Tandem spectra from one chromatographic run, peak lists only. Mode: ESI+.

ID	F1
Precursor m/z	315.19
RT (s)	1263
mz:158.969, int:8
mz:161.131, int:8
mz:172.938, int:11
mz:181.082, int:9
mz:213.238, int:10
mz:233.155, int:9
mz:241.086, int:37
mz:250.908, int:16
mz:255.293, int:8
mz:258.950, int:15
mz:261.165, int:11
mz:269.163, int:13
mz:279.277, int:14
mz:297.075, int:100

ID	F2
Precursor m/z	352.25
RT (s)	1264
mz:199.247, int:18
mz:236.999, int:17
mz:241.267, int:15
mz:278.225, int:27
mz:284.299, int:15
mz:289.139, int:41
mz:299.103, int:53
mz:311.131, int:24
mz:316.237, int:16
mz:317.009, int:79
mz:325.127, int:19
mz:334.128, int:100
mz:335.189, int:41
mz:338.165, int:15

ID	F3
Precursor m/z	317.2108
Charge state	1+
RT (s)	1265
mz:132.112, int:5
mz:188.206, int:5
mz:206.128, int:11
mz:214.047, int:5
mz:240.155, int:8
mz:244.259, int:6
mz:264.259, int:7
mz:272.016, int:8
mz:272.851, int:7
mz:276.898, int:5
mz:282.231, int:37
mz:288.229, int:5
mz:300.181, int:100
mz:301.180, int:10

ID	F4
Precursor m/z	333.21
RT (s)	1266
mz:173.196, int:6
mz:191.063, int:8
mz:197.148, int:8
mz:213.055, int:8
mz:241.161, int:5
mz:251.045, int:9
mz:257.241, int:5
mz:261.229, int:5
mz:273.205, int:5
mz:283.272, int:5
mz:287.100, int:7
mz:297.170, int:23
mz:301.298, int:7
mz:315.256, int:100

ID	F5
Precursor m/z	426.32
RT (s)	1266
mz:161.118, int:19
mz:183.147, int:29
mz:201.152, int:100
mz:233.122, int:35
mz:263.105, int:22
mz:281.174, int:45
mz:299.176, int:65
mz:302.283, int:20
mz:313.241, int:86
mz:331.193, int:64
mz:345.225, int:48
mz:362.707, int:22
mz:385.369, int:26
mz:408.273, int:46

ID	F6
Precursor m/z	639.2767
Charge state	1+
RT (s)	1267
mz:198.994, int:18
mz:283.343, int:28
mz:317.241, int:21
mz:391.175, int:23
mz:397.331, int:15
mz:479.387, int:14
mz:505.133, int:16
mz:511.968, int:20
mz:537.501, int:19
mz:559.894, int:35
mz:606.223, int:23
mz:616.165, int:16
mz:620.523, int:49
mz:621.239, int:100

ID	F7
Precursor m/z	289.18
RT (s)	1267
mz:116.912, int:10
mz:157.074, int:11
mz:173.101, int:12
mz:187.211, int:12
mz:197.152, int:14
mz:199.069, int:26
mz:211.212, int:15
mz:215.031, int:26
mz:217.000, int:66
mz:229.199, int:19
mz:243.127, int:13
mz:247.116, int:19
mz:253.139, int:45
mz:271.216, int:100

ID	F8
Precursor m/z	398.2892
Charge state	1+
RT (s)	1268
mz:183.054, int:21
mz:200.977, int:38
mz:211.141, int:46
mz:233.158, int:54
mz:263.247, int:25
mz:264.049, int:23
mz:265.055, int:50
mz:281.322, int:38
mz:299.143, int:41
mz:309.328, int:19
mz:313.155, int:79
mz:331.117, int:100
mz:345.103, int:16
mz:363.085, int:51

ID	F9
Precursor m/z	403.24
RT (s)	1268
mz:221.158, int:13
mz:233.114, int:21
mz:255.044, int:10
mz:278.945, int:9
mz:290.958, int:18
mz:305.218, int:77
mz:316.197, int:19
mz:333.182, int:100
mz:343.248, int:13
mz:353.184, int:8
mz:357.086, int:14
mz:360.064, int:8
mz:373.271, int:61
mz:385.076, int:76

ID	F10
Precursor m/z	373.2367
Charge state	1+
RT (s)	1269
mz:185.154, int:14
mz:187.137, int:9
mz:199.021, int:13
mz:209.056, int:8
mz:212.984, int:80
mz:241.240, int:19
mz:255.117, int:17
mz:261.095, int:7
mz:265.192, int:34
mz:283.131, int:100
mz:303.211, int:11
mz:329.037, int:8
mz:343.076, int:10
mz:357.256, int:63

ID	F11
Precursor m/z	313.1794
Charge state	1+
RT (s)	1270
mz:108.943, int:24
mz:134.946, int:58
mz:185.075, int:13
mz:199.086, int:28
mz:223.096, int:16
mz:239.124, int:36
mz:241.040, int:16
mz:249.081, int:13
mz:253.111, int:14
mz:257.114, int:14
mz:267.069, int:16
mz:277.118, int:36
mz:281.090, int:25
mz:295.182, int:100

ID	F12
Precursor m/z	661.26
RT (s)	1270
mz:247.172, int:6
mz:321.214, int:5
mz:327.155, int:6
mz:338.982, int:44
mz:462.320, int:4
mz:493.220, int:5
mz:494.256, int:3
mz:507.394, int:100
mz:569.211, int:8
mz:601.505, int:4
mz:611.544, int:4
mz:616.167, int:5
mz:622.934, int:3
mz:643.071, int:56

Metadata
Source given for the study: sea water
MS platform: TSQ Vantage (Thermo Scientific)
Sample: setting: coastal bay, surface water; method: reverse phase LC, TSQ Vantage SRM, ESI; material: surface seawater
Title: MetaboLights MTBLS293 - GNPS Metabolites from surface seawater collected in Narragansett Bay
Repository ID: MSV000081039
